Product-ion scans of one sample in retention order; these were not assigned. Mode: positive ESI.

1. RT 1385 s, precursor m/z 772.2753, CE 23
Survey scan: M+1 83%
118.8959 85
184.0737 100
194.7853 70
225.0439 73
245.7862 78
259.1697 73
289.0105 74
361.1869 75
409.7956 78
416.7886 99
570.2886 70
676.4776 74

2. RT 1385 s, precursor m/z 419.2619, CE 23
65.9380 60
73.9567 63
202.0655 100
387.8263 56

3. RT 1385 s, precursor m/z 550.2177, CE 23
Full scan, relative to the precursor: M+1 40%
106.9616 90
164.9082 84
223.0986 81
300.1497 79
447.5157 88
466.2101 100

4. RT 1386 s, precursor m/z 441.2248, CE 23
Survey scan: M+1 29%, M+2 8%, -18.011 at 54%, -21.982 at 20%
59.3980 4
65.1208 4
125.2943 4
139.4185 4
226.2402 4
328.5708 5
418.5352 4
441.2243 100

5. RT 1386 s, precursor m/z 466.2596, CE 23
51.4741 83
53.4100 100
56.2849 85
58.5335 88
76.1296 78
87.7086 100
141.0506 87
181.6315 81
390.8477 83
399.3733 94

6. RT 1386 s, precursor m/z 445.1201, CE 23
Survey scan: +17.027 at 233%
94.9246 50
149.9082 45
182.8908 49
193.0765 45
327.8736 43
359.0270 100
368.4258 49
420.4527 49

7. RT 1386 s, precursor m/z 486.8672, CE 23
63.0830 74
265.2271 84
342.8898 93
357.6570 84
412.2390 100
432.8838 85
483.4161 89

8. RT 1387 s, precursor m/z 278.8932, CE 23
51.9265 92
126.9711 94
174.2074 99
194.8103 93
210.0232 100
230.0379 93
243.1728 89

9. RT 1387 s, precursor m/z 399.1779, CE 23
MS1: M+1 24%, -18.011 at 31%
50.6477 3
55.7033 3
65.6850 3
67.8011 2
69.8382 2
78.1147 2
81.6472 2
110.5573 3
115.3884 3
128.9647 3
299.7957 3
338.6095 3
399.1776 100

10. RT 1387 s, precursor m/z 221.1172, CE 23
82.8659 8
90.9766 28
104.1051 7
177.0703 8
221.1172 100

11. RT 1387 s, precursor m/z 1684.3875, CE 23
161.6049 52
176.4402 58
202.0886 100
250.2149 52
319.5625 52
545.7542 59
575.5812 57

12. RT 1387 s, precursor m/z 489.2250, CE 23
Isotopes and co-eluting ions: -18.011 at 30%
52.8586 7
55.2344 6
68.9790 7
76.6349 6
77.3736 6
192.5720 6
342.0579 6
489.2250 100

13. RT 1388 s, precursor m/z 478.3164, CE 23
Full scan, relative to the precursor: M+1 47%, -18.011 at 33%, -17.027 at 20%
77.9022 94
90.0289 100
123.9435 99
287.3152 93
433.8164 98

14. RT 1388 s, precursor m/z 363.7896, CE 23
93.0953 100
108.1168 96
337.0132 92

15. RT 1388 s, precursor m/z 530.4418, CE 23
103.0880 100
176.8679 76
249.1902 87
434.0380 87

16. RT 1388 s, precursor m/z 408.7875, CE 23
60.0388 69
126.0639 74
185.9192 93
229.0777 75
254.2551 79
318.7924 100
363.3034 81
403.3527 81

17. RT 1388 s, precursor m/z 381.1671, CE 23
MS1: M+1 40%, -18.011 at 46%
85.0217 5
100.1097 5
109.9820 6
381.1672 100

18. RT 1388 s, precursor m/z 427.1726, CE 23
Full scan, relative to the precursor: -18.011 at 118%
104.9448 15
150.8835 13
254.2193 13
427.1726 100

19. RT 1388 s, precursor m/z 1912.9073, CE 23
176.4857 78
177.9039 100
227.5517 91
274.4869 87
425.8656 88
708.3385 84
733.4708 92

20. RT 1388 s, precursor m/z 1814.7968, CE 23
434.4387 87
511.0598 80
515.9871 100
533.8281 83
554.9073 84
620.8479 84
679.3071 89
802.1567 89
1770.3256 87

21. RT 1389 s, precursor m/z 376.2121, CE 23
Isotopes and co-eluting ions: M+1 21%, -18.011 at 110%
74.0473 77
83.0734 95
88.9781 84
111.1423 92
177.9596 93
177.9884 80
202.9584 90
301.2363 98
376.2109 100

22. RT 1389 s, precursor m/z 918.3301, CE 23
172.2164 72
173.2226 77
180.0723 76
214.1918 77
239.8268 71
241.7605 72
261.8479 79
267.0798 87
410.1543 84
594.4693 100
673.5889 90

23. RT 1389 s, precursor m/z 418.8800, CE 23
78.0077 84
200.8952 100
204.0464 89
207.0902 86
255.9383 91

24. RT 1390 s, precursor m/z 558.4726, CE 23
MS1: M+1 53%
64.0010 57
171.0824 59
202.0888 100
335.1634 55
473.4309 55

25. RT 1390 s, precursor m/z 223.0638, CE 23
75.9851 17
178.1301 19
223.0634 100

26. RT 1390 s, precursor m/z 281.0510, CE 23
65.1540 47
71.6152 45
72.3470 43
91.4568 52
117.3695 54
125.3083 47
137.5440 51
249.6051 54
251.3137 48
281.0517 100

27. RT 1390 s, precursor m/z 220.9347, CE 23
78.0610 18
90.9765 100
162.1292 18

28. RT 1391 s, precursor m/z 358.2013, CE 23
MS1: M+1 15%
174.0343 86
253.7360 96
291.2808 100

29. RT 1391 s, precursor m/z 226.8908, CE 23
50.7850 35
51.5578 34
55.5815 34
70.2245 36
78.7090 42
79.3560 38
101.1989 38
159.2411 39
184.1145 49
226.8908 100

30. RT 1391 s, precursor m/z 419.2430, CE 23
52.2526 91
60.5052 92
70.1170 96
79.1184 92
95.8255 88
99.3727 85
102.6070 100
143.3122 96
179.3421 100
312.8084 93
388.5979 86
394.7033 100

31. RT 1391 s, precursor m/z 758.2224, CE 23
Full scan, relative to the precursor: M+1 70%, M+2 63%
80.9482 5
139.8771 3
149.0448 8
167.0557 10
221.0845 15
225.0431 9
239.0950 19
281.0506 25
295.1033 7
299.0616 100
341.0168 6
355.0700 46
359.0286 34
415.0375 43
429.0885 54
503.1077 47
563.0712 4
758.2235 6

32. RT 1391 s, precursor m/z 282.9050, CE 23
53.5693 79
54.2221 85
56.1856 91
57.7200 86
70.3792 83
81.6275 81
81.6305 80
120.7270 84
162.4068 100
194.1841 89
218.2860 96

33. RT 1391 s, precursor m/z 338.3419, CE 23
55.0843 23
95.0654 24
190.8694 22
283.7811 22
304.3355 25
338.3412 100

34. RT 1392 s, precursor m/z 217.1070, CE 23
79.9683 20
96.8555 22
134.0037 17
145.0888 19
154.1135 19
155.0705 29
217.1082 100

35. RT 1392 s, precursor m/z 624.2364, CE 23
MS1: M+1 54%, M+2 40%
76.0691 92
79.8239 100
113.4384 90
144.8686 93

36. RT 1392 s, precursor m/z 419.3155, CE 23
61.9603 49
65.0925 44
82.9677 46
179.8337 56
202.0656 100
399.9412 60

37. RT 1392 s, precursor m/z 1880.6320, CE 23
333.6841 83
666.1277 91
831.2389 94
1654.2784 92
1712.9453 100

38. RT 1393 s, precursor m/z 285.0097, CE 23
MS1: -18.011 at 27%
72.0264 98
87.0265 85
147.8856 96
213.2669 100

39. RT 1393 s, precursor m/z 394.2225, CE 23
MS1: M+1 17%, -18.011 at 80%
54.9074 100
66.0154 84
183.9815 95
307.2312 94
367.0481 87

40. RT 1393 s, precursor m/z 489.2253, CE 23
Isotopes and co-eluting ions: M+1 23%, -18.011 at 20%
68.9820 94
73.1078 88
200.0095 87
202.0387 100
316.6978 99
454.8336 88

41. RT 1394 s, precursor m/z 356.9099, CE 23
59.0076 79
94.0293 78
138.9389 84
273.8547 77
286.0100 78
287.0084 100

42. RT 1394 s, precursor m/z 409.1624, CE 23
68.9776 28
83.0652 29
202.0657 47
205.8841 30
318.7928 100
336.8030 42
409.1617 98

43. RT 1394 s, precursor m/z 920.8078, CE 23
159.9212 57
177.9798 53
202.0887 100
429.2223 52
520.7089 57
867.2867 53

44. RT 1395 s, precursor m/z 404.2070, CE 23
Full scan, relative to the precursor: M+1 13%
62.0442 66
79.0214 58
105.0768 57
158.1774 60
172.0379 59
202.0658 100

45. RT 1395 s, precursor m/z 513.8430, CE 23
155.9546 70
226.0445 69
233.9131 75
274.0174 75
290.2022 84
292.1440 81
388.9394 100
512.2311 74

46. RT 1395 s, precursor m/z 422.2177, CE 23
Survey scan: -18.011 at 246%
60.0645 64
84.9795 85
92.9844 66
151.9438 70
200.7747 69
301.8630 100

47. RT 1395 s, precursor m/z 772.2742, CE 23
403.8790 89
452.9134 100
515.0294 79
680.0268 81

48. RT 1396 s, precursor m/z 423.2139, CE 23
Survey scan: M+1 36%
52.0775 8
75.0025 8
107.9264 9
423.2145 100

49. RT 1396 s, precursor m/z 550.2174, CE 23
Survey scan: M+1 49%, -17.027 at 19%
64.9532 85
71.9028 87
327.3568 92
530.1910 100

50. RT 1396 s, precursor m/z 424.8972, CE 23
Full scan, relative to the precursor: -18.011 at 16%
58.0266 84
64.0336 87
77.9907 100
98.9748 95
111.0078 91

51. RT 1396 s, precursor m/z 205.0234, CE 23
101.0511 20
205.0232 100

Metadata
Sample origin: Homo sapiens
MS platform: Thermo Orbitrap Exploris 240
Sample: time: 72 hours post infection; strain: HFF-hTERT fibroblasts; treatment: mock infection; material: cultured fibroblast cells; infection status: Uninfected
Data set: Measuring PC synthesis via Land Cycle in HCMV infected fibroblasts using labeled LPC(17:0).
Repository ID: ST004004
